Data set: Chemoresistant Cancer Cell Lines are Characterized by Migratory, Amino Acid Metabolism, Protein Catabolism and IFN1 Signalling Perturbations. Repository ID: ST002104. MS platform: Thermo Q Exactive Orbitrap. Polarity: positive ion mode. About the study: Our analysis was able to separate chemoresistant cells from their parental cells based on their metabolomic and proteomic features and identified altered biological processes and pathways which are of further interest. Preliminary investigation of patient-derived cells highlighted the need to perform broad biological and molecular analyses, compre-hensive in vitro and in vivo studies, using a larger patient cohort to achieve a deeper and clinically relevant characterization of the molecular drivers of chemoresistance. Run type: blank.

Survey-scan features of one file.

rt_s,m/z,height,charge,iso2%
903,154.9468,2.6e6,-,-
903,144.9940,1.7e6,-,-
903,128.9337,1.6e6,-,-
906,88.9788,1.3e6,-,-
909,128.9359,2.6e6,-,-
909,145.0056,1.3e6,-,-
911,128.9157,1.3e6,-,-
913,249.1573,6.6e6,1,-
913,706.3401,1.7e6,-,-
914,152.9485,5.2e6,-,-
915,802.8140,1.5e6,-,-
916,128.9434,3.1e6,-,-
918,359.9223,1.4e6,-,-
919,1032.7607,2.1e6,-,-
919,341.8854,2.0e6,-,-
919,833.7836,1.3e6,-,-
922,158.1653,3.0e6,-,-
922,88.9790,1.3e6,-,-
924,475.3255,2.4e7,-,-
924,144.9938,1.5e6,-,-
924,128.9907,1.3e6,-,-
927,88.9787,1.4e6,-,-
929,128.9923,1.5e6,-,-
930,801.3131,2.3e6,-,-
930,128.9392,2.1e6,-,-
930,843.8037,1.8e6,-,-
931,822.7936,8.4e6,-,-
931,1032.7629,2.4e6,-,-
931,1031.7796,2.3e6,-,-
931,128.9711,2.1e6,-,-
931,169.9494,2.0e6,-,-
931,780.8082,1.9e6,-,-
931,739.8150,1.2e6,-,-
932,862.8113,1.3e7,-,-
932,747.8298,6.6e6,-,-
932,779.8326,2.7e6,-,-
932,886.7954,1.5e6,-,-
932,707.8109,1.2e6,-,-
933,1198.7433,4.3e6,-,-
934,128.9536,4.5e8,-,-
934,105.0425,5.2e6,-,-
934,760.7925,3.4e6,-,-
934,1167.7415,2.0e6,-,-
934,780.7959,1.7e6,-,-
934,875.7759,1.2e6,-,-
935,885.7967,3.3e6,-,-
935,759.3220,1.9e6,-,-
935,812.3039,1.4e6,-,-
935,1054.7525,1.3e6,-,-
936,947.7961,2.1e6,-,-
937,274.9101,6.7e7,-,-
937,549.8688,2.6e6,-,-
937,398.8851,2.0e6,-,-
937,1012.7395,2.0e6,-,-
937,896.2860,1.6e6,-,-
937,1043.7405,1.6e6,-,-
937,128.9149,1.3e6,-,-
938,884.7937,2.2e7,-,-
938,1221.7270,2.5e6,-,-
938,782.7743,2.5e6,-,-
938,243.8793,1.7e6,-,-
938,612.8715,1.6e6,-,-
938,320.9045,1.5e6,-,-
938,938.2774,1.4e6,-,-
939,486.8380,4.9e6,-,-
939,636.7912,3.1e6,-,-
939,128.9374,2.6e6,-,-
940,358.9185,2.4e7,-,-
940,926.7854,6.7e6,-,-
940,358.8930,6.1e6,-,-
940,1105.7420,3.3e6,-,-
940,969.7785,2.6e6,1,-
940,885.2957,2.3e6,-,-
940,917.7663,1.3e6,-,-
941,508.8467,7.6e6,-,-
941,1189.7243,3.4e6,1,-
941,801.8144,3.7e6,-,-
941,128.9436,3.3e6,-,-
941,487.8691,1.5e6,-,-
941,706.8406,1.2e6,-,-
942,738.8114,1.0e7,-,-
942,831.8122,6.5e6,-,-
942,1262.7161,2.1e6,-,-
942,1137.2420,1.8e6,-,-
943,274.9345,1.6e7,-,-
943,1114.7594,1.1e7,1,20
943,527.8872,4.2e6,-,-
943,1125.7506,2.4e6,-,-
943,664.3493,1.4e6,-,-
944,674.8380,5.5e6,-,-
944,937.7769,4.6e6,-,-
944,1095.2496,1.6e6,-,-
944,1180.7059,1.6e6,-,-
944,833.7844,1.4e6,-,-
945,1220.7250,1.2e7,-,-
945,957.7845,4.7e6,-,-
945,999.7768,3.3e6,-,-
945,1021.7591,3.3e6,-,-
945,643.8376,2.8e6,-,-
945,1200.7196,2.2e6,-,-
945,241.8811,1.7e6,-,-
945,88.9790,1.6e6,-,-
945,927.7871,1.4e6,-,-
945,1190.2257,1.4e6,-,-
945,144.9940,1.3e6,-,-
946,380.9004,4.7e7,-,-
946,340.8815,4.4e7,-,-
946,968.7759,1.5e7,-,-
946,129.9569,6.1e6,-,-
946,128.9457,2.9e6,-,-
946,874.3046,2.0e6,-,-
946,298.9225,1.4e6,-,-
947,832.3135,1.9e6,-,-
947,413.8603,1.4e6,-,-
947,1000.2770,1.3e6,-,-
948,128.9574,6.3e6,-,-
948,128.9694,2.9e6,-,-
948,128.9346,2.6e6,-,-
948,1138.7380,1.5e6,-,-
948,128.9917,1.4e6,-,-
948,447.8498,1.4e6,-,-
948,1106.2413,1.3e6,-,-
949,716.8292,2.8e7,-,-
949,1209.7312,1.9e6,-,-
949,1211.7055,1.3e6,-,-
950,548.8657,3.2e7,-,-
950,106.9717,1.5e7,-,-
950,654.8292,1.4e7,-,-
950,873.8028,6.5e6,1,-
950,705.8384,5.9e6,-,-
950,969.2771,2.0e6,-,-
950,571.8508,1.8e6,-,-
950,780.8304,1.7e6,-,-
950,170.9502,1.5e6,-,-
950,686.3311,1.3e6,-,-
951,318.8998,5.5e7,-,-
951,610.8650,2.7e7,1,-
951,402.8822,2.5e7,-,-
951,552.8092,7.2e6,-,-
951,906.7757,6.5e6,-,-
951,1094.7502,5.0e6,-,-
951,853.7929,4.8e6,-,-
951,1074.7410,4.8e6,-,-
951,854.2940,1.4e6,-,-
951,168.9461,1.2e8,-,-
951,694.8471,2.8e7,-,-
951,1052.7596,1.3e7,-,-
951,1158.7246,4.5e6,1,-
951,698.7936,4.3e6,-,-
951,1053.2593,1.7e6,-,-
952,685.8287,3.8e6,-,-
952,749.8017,1.4e6,-,-
953,1136.7421,1.4e7,-,-
953,895.7850,4.9e6,-,-
953,601.8472,2.4e6,-,-
953,927.2869,2.1e6,-,-
953,1064.2512,1.4e6,-,-
954,128.9613,3.6e6,-,-
955,748.3309,1.9e6,-,-
955,342.8863,1.3e6,-,-
956,1011.2679,1.9e6,2,-
957,380.8748,2.5e7,-,-
957,842.8021,8.3e6,-,-
957,1010.7680,5.8e6,-,-
957,1147.7330,3.5e6,-,-
957,1041.7685,3.3e6,-,-
957,633.8501,3.0e6,1,-
957,1053.7619,2.6e6,-,-
957,720.7746,1.7e6,-,-
957,128.9154,1.5e6,-,-
957,675.3401,1.3e6,-,-
958,526.8836,4.9e7,-,-
958,212.9358,1.8e7,-,-
959,296.9180,5.5e7,-,-
959,464.8829,2.7e7,1,-
959,778.8293,2.1e7,-,-
959,789.8204,6.7e6,1,-
959,990.7585,4.6e6,-,-
959,811.8027,4.4e6,-,-
959,727.8206,4.2e6,-,-
959,128.9361,2.5e6,-,-
959,590.8565,2.5e6,-,-
959,916.2950,1.7e6,2,-
959,86.5364,1.2e6,-,-
960,758.8199,7.9e6,-,-
960,769.8110,4.4e6,-,-
960,550.8704,1.7e6,-,-
960,958.2847,1.4e6,-,-
960,979.7668,4.0e6,-,-
960,864.7860,2.4e6,-,-
960,844.7740,2.1e6,-,-
960,790.3219,2.0e6,-,-
960,1273.7054,1.5e6,-,-
960,579.8651,1.5e6,-,-
960,443.9046,1.3e6,-,-
960,696.8548,1.3e6,-,-
960,1001.7493,1.3e6,-,-
961,717.8328,3.4e6,-,-
961,621.8560,3.0e6,-,-
961,1096.7228,1.8e6,-,-
